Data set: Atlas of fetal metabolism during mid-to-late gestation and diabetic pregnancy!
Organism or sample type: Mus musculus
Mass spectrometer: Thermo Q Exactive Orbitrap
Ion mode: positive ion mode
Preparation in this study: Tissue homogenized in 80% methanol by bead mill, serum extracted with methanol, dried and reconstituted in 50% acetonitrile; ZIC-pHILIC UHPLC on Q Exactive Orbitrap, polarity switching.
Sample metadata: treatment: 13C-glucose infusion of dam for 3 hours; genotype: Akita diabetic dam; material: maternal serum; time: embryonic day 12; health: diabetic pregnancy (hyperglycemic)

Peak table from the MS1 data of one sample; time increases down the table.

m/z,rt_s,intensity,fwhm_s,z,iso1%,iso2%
147.0469,341,5.8e4,25,-,-,-
170.1150,341,5.8e4,16,-,-,-
84.0811,341,4.5e4,25,-,-,-
352.1694,341,4.4e4,19,-,-,-
404.9834,341,4.0e4,46,-,-,-
172.0362,341,3.4e4,25,-,-,-
196.0630,341,3.1e4,25,-,-,-
130.1019,341,3.1e4,16,-,-,-
187.1071,341,2.9e4,53,-,-,-
467.0405,341,2.6e4,22,-,-,-
127.0499,341,2.3e4,28,-,-,-
116.0371,344,3.8e5,13,-,-,-
70.0656,344,2.4e5,10,-,-,-
616.1741,344,2.3e5,88,-,-,-
116.1026,344,2.2e5,10,-,-,-
194.1016,344,1.0e5,31,-,-,-
166.0718,344,7.2e4,28,-,-,-
155.0098,344,6.4e4,31,-,-,-
456.1018,344,3.0e4,19,-,-,-
871.9238,344,2.8e4,19,-,-,-
74.0968,344,2.1e4,35,-,-,-
197.0526,344,2.0e4,22,-,-,-
267.0575,347,1.3e5,22,-,-,-
212.0591,347,1.3e5,53,-,-,-
224.1120,347,1.2e5,76,-,-,-
116.0604,347,9.7e4,29,-,-,-
162.0214,347,5.3e4,76,-,-,-
923.5719,347,4.2e4,26,-,-,-
270.0725,347,4.1e4,13,-,-,-
337.1588,347,4.0e4,32,-,-,-
170.0330,347,3.7e4,37,-,-,-
225.1153,347,3.5e4,41,-,-,-
245.1485,347,3.1e4,22,-,-,-
162.0495,347,2.9e4,16,-,-,-
320.1590,347,2.7e4,16,-,-,-
180.0317,347,2.3e4,53,-,-,-
257.0731,347,2.1e4,19,-,-,-
176.9916,347,2.0e4,13,-,-,-
420.0871,347,1.8e4,16,-,-,-
350.1542,347,1.8e4,16,-,-,-
137.1320,347,1.6e4,31,-,-,-
117.0677,350,2.7e5,13,-,-,-
118.0741,350,2.6e5,22,-,-,-
250.1386,350,2.2e5,16,-,-,-
334.1844,350,4.0e4,29,-,-,-
262.1386,350,2.5e4,13,-,-,-
160.0963,353,1.8e5,47,-,-,-
276.1252,353,4.0e4,32,-,-,-
381.1783,353,3.6e4,19,-,-,-
170.1170,353,3.4e4,35,-,-,-
201.1113,353,2.3e4,56,-,-,-
207.1234,353,1.9e4,61,-,-,-
226.1185,353,1.9e4,19,-,-,-
116.0527,357,3.2e5,19,-,-,-
116.0865,357,2.5e5,22,-,-,-
286.1749,357,8.5e4,35,1,19,-
173.0914,357,7.5e4,38,-,-,-
236.1483,357,7.0e4,32,-,-,-
219.1218,357,6.3e4,32,-,-,-
230.1323,357,4.8e4,32,-,-,-
90.0916,357,3.7e4,25,-,-,-
241.1037,357,3.5e4,19,-,-,-
382.1244,357,2.8e4,19,-,-,-
253.1152,357,2.6e4,19,-,-,-
246.0937,357,2.5e4,16,-,-,-
227.1219,357,2.3e4,26,-,-,-
205.1176,357,2.0e4,25,-,-,-
214.1177,357,2.0e4,13,-,-,-
183.1009,357,1.8e4,53,-,-,-
354.2834,357,1.4e4,16,-,-,-
731.2366,360,1.2e5,22,1,41,-
211.1045,360,1.0e5,25,-,-,-
133.0194,360,5.8e4,19,-,-,-
160.0340,360,5.4e4,25,-,-,-
309.1462,360,4.4e4,25,-,-,-
212.0716,360,3.8e4,22,-,-,-
154.0259,360,2.7e4,19,-,-,-
498.2789,360,2.7e4,25,-,-,-
227.1380,360,2.6e4,29,-,-,-
212.1133,360,2.2e4,29,-,-,-
115.0176,360,2.0e4,29,-,-,-
970.5865,363,3.3e5,39,-,-,-
116.0632,363,2.7e5,22,1,11,8
116.0769,363,2.3e5,22,-,-,-
90.0552,363,2.3e5,25,-,-,-
116.0806,363,1.7e5,35,-,-,-
354.2006,363,8.7e4,35,1,25,-
133.0767,363,7.2e4,16,-,-,-
133.0433,363,7.1e4,32,-,-,-
871.8222,363,6.7e4,19,-,-,-
297.1433,363,5.7e4,22,-,-,-
182.0150,363,4.8e4,16,-,-,-
133.0646,363,4.2e4,32,-,-,-
265.1131,363,4.0e4,29,-,-,-
416.0266,363,2.6e4,38,-,-,-
970.3641,366,3.3e5,42,-,-,-
970.6973,366,2.8e5,42,1,33,13
229.1537,366,1.9e5,32,1,12,-
970.9199,366,1.5e5,38,1,55,-
968.5830,366,1.4e5,39,-,-,-
